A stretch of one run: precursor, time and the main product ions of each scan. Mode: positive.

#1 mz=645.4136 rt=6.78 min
273.1725:7 313.1668:143 314.1696:33 315.1786:8
333.2323:13 355.2154:8 369.1960:46 370.1988:10
643.4336:19 645.4131:999

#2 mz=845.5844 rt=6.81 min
184.0539:54 236.1341:27 261.2049:12 313.2634:10
435.3315:17 436.3362:10 453.3412:13 480.3648:13
498.3753:50 499.3786:13 566.4689:9 584.4861:76
585.4908:31 586.5000:21 589.3373:13 597.4914:21
598.4903:8 613.4824:9 615.4948:12 747.6081:173
748.6116:92 749.6143:25 758.5954:26 765.6209:91
766.6199:42 767.6229:10 843.5621:8 845.5837:999

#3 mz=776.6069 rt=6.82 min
144.0776:31 184.0531:86 236.1344:150 461.1978:33
478.3470:22 480.3649:70 496.3603:159 497.3601:59
498.3742:328 499.3786:106 514.3706:184 515.3730:51
589.4833:44 597.4844:26 644.3458:21 685.3491:44
687.4665:122 688.4711:50 756.5804:61 757.5884:20
758.5963:599 759.5994:352 760.6024:97 773.4436:33
773.5776:105 774.5357:64 774.5786:63 776.6064:999

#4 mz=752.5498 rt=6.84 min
120.9408:51 144.0797:27 236.1339:172 472.3592:36
474.3728:31 475.3768:31 476.3317:82 477.3356:30
494.3439:463 495.3470:150 496.3536:40 565.3855:122
566.3897:43 597.4874:30 619.4698:44 622.3591:52
635.4645:150 636.4690:64 653.4761:78 654.4785:28
663.3634:92 664.3685:36 717.4470:27 731.5672:140
732.5768:195 733.5797:83 749.5759:32 752.5483:999

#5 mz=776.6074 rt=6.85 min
184.0551:63 236.1350:158 461.2003:80 478.3477:46
480.3667:52 496.3589:206 497.3644:75 498.3753:400
499.3805:114 514.3708:147 515.3732:57 597.4858:57
644.3430:54 685.3462:119 686.3497:56 687.4639:137
688.4646:74 755.4237:53 756.5800:41 758.5950:975
759.5986:488 760.6024:137 773.4388:65 773.5768:136
774.4418:37 774.5358:76 774.5816:108 776.6057:999

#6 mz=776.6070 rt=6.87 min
184.0531:56 236.1340:134 461.2002:45 478.3536:32
480.3639:65 496.3602:214 497.3664:75 498.3742:296
499.3784:87 514.3713:68 515.3740:35 597.4891:49
644.3395:35 685.3457:62 687.4615:174 688.4644:73
755.4224:32 756.5786:30 758.5956:999 759.5979:532
760.6011:147 773.4392:38 773.5754:99 774.5367:87
774.5866:134 776.6063:552

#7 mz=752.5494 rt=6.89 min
144.0793:24 236.1335:179 237.1377:18 460.3577:18
472.3596:56 476.3344:107 477.3369:25 494.3446:528
495.3478:171 496.3551:48 565.3852:16 597.4882:30
619.4703:16 635.4653:41 636.4695:18 731.5676:59
732.5797:232 733.5839:108 734.5869:26 749.5775:18
752.5494:999

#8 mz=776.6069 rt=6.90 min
236.1341:84 276.2551:37 478.3486:31 480.3652:52
496.3604:216 497.3632:70 498.3748:198 499.3790:62
687.4642:36 758.5956:999 759.5997:574 760.6016:147
773.5781:58 774.5873:100 776.6067:215

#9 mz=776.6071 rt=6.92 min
236.1343:72 480.3656:33 496.3609:217 497.3641:66
498.3759:161 499.3795:52 758.5961:999 759.5995:540
760.6032:148 761.6078:30 774.5894:43 776.6068:65

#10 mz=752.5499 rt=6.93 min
236.1343:296 261.2078:68 337.2652:57 460.3575:73
472.3591:194 473.3616:62 474.3735:133 475.3790:126
476.3331:98 492.3310:50 493.3346:57 494.3451:501
495.3477:174 496.3579:110 525.3524:123 597.4883:210
598.4883:74 623.3325:83 635.4641:50 730.5648:121
731.5680:725 732.5788:999 733.5826:444 734.5857:95
736.5759:57 749.5765:92 750.5837:61 752.5511:945

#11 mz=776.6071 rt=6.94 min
236.1339:66 478.3498:33 496.3606:218 497.3645:64
498.3758:147 499.3796:46 758.5964:999 759.6002:550
760.6037:155

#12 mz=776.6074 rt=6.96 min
236.1343:78 478.3494:36 480.3651:39 496.3604:241
497.3638:71 498.3758:165 499.3799:51 758.5966:999
759.5999:555 760.6031:140

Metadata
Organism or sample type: Craterellus tubaeformis
Acquired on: impact HD
Study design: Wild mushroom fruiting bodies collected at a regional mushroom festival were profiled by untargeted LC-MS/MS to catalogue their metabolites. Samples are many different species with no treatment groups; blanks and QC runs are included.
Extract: methanol
Setting: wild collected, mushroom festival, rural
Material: mushroom fruiting body tissue
Project: Mount Pisgah Mushrooms 2019 Samples
Repository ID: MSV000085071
